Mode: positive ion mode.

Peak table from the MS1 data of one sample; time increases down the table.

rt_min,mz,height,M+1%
15.63,623.608,5.8e1,-
15.63,617.455,4.5e1,-
15.63,533.348,3.7e1,-
15.63,577.392,3.5e1,-
15.64,591.545,1.1e2,-
15.64,553.533,1.1e2,-
15.64,447.345,7.1e1,-
15.64,678.655,6.7e1,-
15.64,245.876,5.3e1,-
15.64,501.400,5.1e1,-
15.64,675.625,3.9e1,-
15.64,639.537,3.9e1,-
15.64,354.274,3.7e1,-
15.64,600.524,1.4e2,-
15.64,410.344,1.1e2,-
15.64,284.907,9.1e1,-
15.64,488.409,8.0e1,-
15.64,439.377,7.3e1,-
15.64,690.648,5.5e1,-
15.64,406.331,5.3e1,-
15.64,363.283,4.2e1,-
15.64,611.486,4.0e1,-
15.64,788.570,3.4e1,-
15.65,468.441,1.3e2,-
15.65,502.425,8.8e1,-
15.65,499.490,7.0e1,-
15.65,487.359,6.7e1,-
15.65,637.602,6.6e1,-
15.65,485.472,6.5e1,-
15.65,668.591,5.2e1,-
15.65,514.516,5.0e1,-
15.65,500.505,4.9e1,-
15.65,528.537,4.5e1,-
15.66,544.468,1.4e2,-
15.66,541.538,9.1e1,-
15.66,515.412,5.2e1,-
15.66,569.571,5.0e1,-
15.66,716.540,4.9e1,-
15.66,569.453,4.6e1,-
15.66,677.639,4.4e1,-
15.66,707.472,4.4e1,-
15.66,441.328,4.3e1,-
15.66,453.778,4.2e1,-
15.66,165.990,3.8e1,-
15.66,611.619,3.6e1,-
15.67,589.528,1.1e2,-
15.67,638.619,9.3e1,-
15.67,465.402,9.3e1,-
15.67,658.607,6.7e1,-
15.67,486.395,5.7e1,-
15.67,541.425,5.3e1,-
15.67,714.653,4.2e1,-
15.67,790.556,4.2e1,-
15.68,511.487,1.2e2,-
15.68,531.432,1.1e2,-
15.68,379.300,7.2e1,-
15.68,651.621,5.2e1,-
15.68,619.416,5.2e1,-
15.68,616.434,4.7e1,-
15.68,679.657,3.8e1,-
15.69,623.600,7.2e1,-
15.69,503.422,6.9e1,-
15.69,597.592,6.1e1,-
15.69,429.315,6.0e1,-
15.69,397.332,5.6e1,-
15.69,652.645,5.5e1,-
15.69,686.628,5.3e1,-
15.69,583.473,4.9e1,-
15.69,704.666,4.0e1,-
15.69,700.640,3.8e1,-
15.69,568.552,1.3e2,-
15.69,598.510,1.1e2,-
15.69,607.575,8.9e1,-
15.69,599.502,7.3e1,-
15.69,462.388,7.0e1,-
15.69,540.430,6.2e1,-
15.69,533.345,5.3e1,-
15.69,354.283,4.9e1,-
15.69,471.360,4.3e1,-
15.69,353.286,3.5e1,-
15.70,636.613,1.1e2,-
15.70,664.639,7.0e1,-
15.70,425.358,6.7e1,-
15.70,434.357,4.8e1,-
15.70,472.474,4.3e1,-
15.70,458.454,4.0e1,-
15.70,570.582,3.9e1,-
15.71,579.551,1.0e2,-
15.71,707.462,3.7e1,-
15.72,525.505,1.4e2,-
15.72,530.449,1.3e2,-
15.72,624.607,1.1e2,-
15.72,702.511,9.2e1,-
15.72,595.574,8.8e1,-
15.72,503.413,8.0e1,-
15.72,380.320,7.9e1,-
15.72,391.284,7.6e1,-
15.72,623.592,7.3e1,-
15.72,676.635,7.1e1,-
15.72,394.340,6.2e1,-
15.72,442.427,5.7e1,-
15.72,669.271,5.4e1,-
15.72,460.364,5.3e1,-
15.72,341.274,3.8e1,-
15.73,516.438,9.5e1,-
15.73,505.435,9.5e1,-
15.73,684.592,6.6e1,-
15.73,486.484,6.0e1,-
15.73,411.351,5.9e1,-
15.73,145.956,5.2e1,-
15.73,429.304,5.2e1,-
15.73,655.559,4.6e1,-
15.73,638.522,4.6e1,-
15.73,339.335,4.3e1,-
15.73,485.483,4.3e1,-
15.73,444.336,4.0e1,-
15.73,412.364,3.8e1,-
15.74,478.425,1.3e2,-
15.74,571.465,1.0e2,-
15.74,626.538,9.2e1,-
15.74,543.439,8.2e1,-
15.74,517.432,7.9e1,-
15.74,617.563,7.0e1,-
15.74,513.403,6.3e1,-
15.75,533.467,1.1e2,-
15.75,603.547,9.5e1,-
15.75,450.392,9.2e1,-
15.75,607.565,8.7e1,-
15.75,357.256,7.8e1,-
15.75,408.350,6.2e1,-
15.75,384.343,5.2e1,-
15.75,351.266,5.0e1,-
15.75,282.273,4.9e1,-
15.75,502.419,9.4e1,-
15.75,569.438,5.2e1,-
15.75,428.402,4.6e1,-
15.76,527.519,8.9e1,-
15.76,461.365,6.9e1,-
15.76,407.327,5.6e1,-
15.76,460.379,5.4e1,-
15.76,644.467,4.5e1,-
15.76,471.457,4.3e1,-
15.76,368.296,4.2e1,-
15.76,336.294,4.1e1,-
15.77,582.573,1.2e2,-
15.77,610.597,1.1e2,-
15.77,672.610,7.9e1,-
15.77,540.424,7.5e1,-
15.77,448.371,7.1e1,-
15.77,422.364,7.1e1,-
15.77,488.406,7.0e1,-
15.77,657.579,5.4e1,-
15.77,555.427,5.3e1,-
15.77,142.991,4.7e1,-
15.77,353.281,4.6e1,-
15.77,355.280,3.9e1,-
15.77,689.653,3.6e1,-
15.78,479.414,1.0e2,-
15.78,483.449,1.0e2,-
15.78,473.356,7.7e1,-
15.78,489.402,7.5e1,-
15.78,582.469,7.5e1,-
15.78,659.486,5.2e1,-
15.78,747.527,4.8e1,-
15.78,412.370,4.6e1,-
15.78,427.311,4.4e1,-
15.78,349.288,3.8e1,-
15.79,542.430,1.2e2,-
15.79,529.410,1.2e2,-
15.79,656.556,1.1e2,-
15.79,464.403,1.0e2,-
15.79,545.456,9.2e1,-
15.79,491.416,9.0e1,-
15.79,411.345,7.2e1,-
15.79,425.369,6.4e1,-
15.79,652.642,6.1e1,-
15.79,341.272,5.6e1,-
15.79,419.325,5.5e1,-
15.79,511.383,5.3e1,-
15.79,744.558,5.1e1,-
15.79,273.165,4.9e1,-
15.79,472.359,4.2e1,-
15.79,354.188,3.9e1,-
15.80,511.486,1.4e2,-
15.80,533.462,1.3e2,-
15.80,624.614,1.3e2,-
15.80,397.207,1.1e2,-
15.80,447.350,9.0e1,-
15.80,543.432,8.5e1,-
15.80,443.322,7.9e1,-
15.80,609.585,7.9e1,-
15.80,658.611,7.4e1,-
15.80,396.216,6.2e1,-
15.80,556.556,5.9e1,-
15.80,394.331,5.9e1,-
15.80,673.607,5.1e1,-
15.80,366.312,8.5e1,-
15.80,619.579,7.7e1,-
15.80,501.404,7.6e1,-
15.80,499.385,6.9e1,-
